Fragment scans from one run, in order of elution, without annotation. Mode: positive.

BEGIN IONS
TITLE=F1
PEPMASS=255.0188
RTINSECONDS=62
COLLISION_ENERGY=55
203.0239 100
176.0132 75
97.0079 35
194.0237 30
231.0186 25
55.0187 18
139.0180 12
78.9975 12
255.0185 10
121.0076 7
148.0181 7
60.9872 4
204.0275 4
213.0091 3
END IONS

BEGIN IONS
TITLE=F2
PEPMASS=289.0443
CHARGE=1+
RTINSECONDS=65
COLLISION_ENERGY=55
106.2301 100
271.0323 100
162.1507 97
287.5229 96
220.6291 96
85.6890 88
134.2106 85
114.4369 84
60.7987 79
69.1297 77
END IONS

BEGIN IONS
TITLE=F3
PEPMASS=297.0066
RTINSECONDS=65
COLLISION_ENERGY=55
159.9979 100
266.9986 25
91.0578 20
283.0296 20
73.0475 12
225.0424 8
267.9987 4
227.0215 4
END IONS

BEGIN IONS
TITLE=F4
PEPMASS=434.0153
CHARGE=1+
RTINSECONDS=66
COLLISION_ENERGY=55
159.9979 100
161.0010 2
END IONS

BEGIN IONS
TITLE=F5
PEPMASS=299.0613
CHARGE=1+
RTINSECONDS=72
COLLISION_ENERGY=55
91.0578 100
268.9965 55
266.9985 46
73.0474 40
267.9991 40
285.0279 36
283.0297 32
284.0288 23
299.0618 20
225.0427 16
93.0547 8
226.0432 4
61.0110 4
257.8095 4
END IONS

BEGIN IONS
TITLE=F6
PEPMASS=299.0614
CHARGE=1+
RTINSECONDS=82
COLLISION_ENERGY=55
91.0579 100
268.9971 66
73.0475 57
285.0284 56
266.9980 53
267.9987 53
283.0299 44
284.0311 42
299.0613 25
227.0410 11
225.0429 10
93.0545 9
284.1636 6
74.0472 6
END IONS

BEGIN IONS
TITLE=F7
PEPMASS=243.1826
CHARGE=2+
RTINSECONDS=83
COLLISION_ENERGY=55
102.0916 100
81.0704 23
123.1169 23
84.0813 15
62.0608 12
103.0948 5
128.1069 5
95.0858 4
58.0660 3
67.0549 3
57.0708 3
302.1962 2
124.1202 2
END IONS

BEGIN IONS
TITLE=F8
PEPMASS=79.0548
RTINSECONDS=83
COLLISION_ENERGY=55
79.0548 100
53.0394 33
63.9985 9
51.0238 4
77.0391 4
61.0114 3
54.0428 2
55.0187 1
50.0159 1
62.0194 1
72.9378 1
END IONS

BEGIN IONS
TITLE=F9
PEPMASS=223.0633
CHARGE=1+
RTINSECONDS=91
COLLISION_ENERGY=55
209.0113 100
91.0578 62
73.0475 30
214.9858 16
210.0114 13
169.0343 7
93.0704 6
207.0320 6
134.0596 4
58.0659 4
132.1724 3
178.9411 3
END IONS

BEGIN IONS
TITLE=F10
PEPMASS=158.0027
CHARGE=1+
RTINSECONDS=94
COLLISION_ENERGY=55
97.0080 100
125.0025 46
78.9976 26
55.9352 20
106.9922 19
72.9377 11
90.9483 5
84.0450 4
128.9504 3
120.0236 3
112.0758 3
95.0495 3
71.9300 3
60.9873 3
END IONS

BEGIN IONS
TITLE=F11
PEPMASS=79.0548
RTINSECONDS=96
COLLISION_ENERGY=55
79.0548 100
53.0394 33
63.9985 8
77.0392 5
51.0238 4
61.0114 2
55.0187 1
54.0428 1
50.0159 1
60.9874 1
62.0194 1
END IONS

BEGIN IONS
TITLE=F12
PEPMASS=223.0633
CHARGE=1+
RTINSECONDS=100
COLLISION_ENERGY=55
209.0114 100
91.0581 63
73.0476 37
169.0340 15
93.0702 14
210.0114 14
196.9747 4
79.0546 4
191.0013 4
77.0479 3
53.0396 2
END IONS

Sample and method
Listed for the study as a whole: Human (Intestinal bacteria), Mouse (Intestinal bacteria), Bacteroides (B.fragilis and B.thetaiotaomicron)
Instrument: Thermo Q-Exactive HF
Preparation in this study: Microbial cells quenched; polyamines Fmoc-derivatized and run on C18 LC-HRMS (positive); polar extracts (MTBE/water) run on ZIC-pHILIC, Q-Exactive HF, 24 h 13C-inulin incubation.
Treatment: 13C-labelled inulin tracer
Material: culture medium supernatant
Method: Fmoc-derivatization-LC-HRMS
Time: 24 h
Title: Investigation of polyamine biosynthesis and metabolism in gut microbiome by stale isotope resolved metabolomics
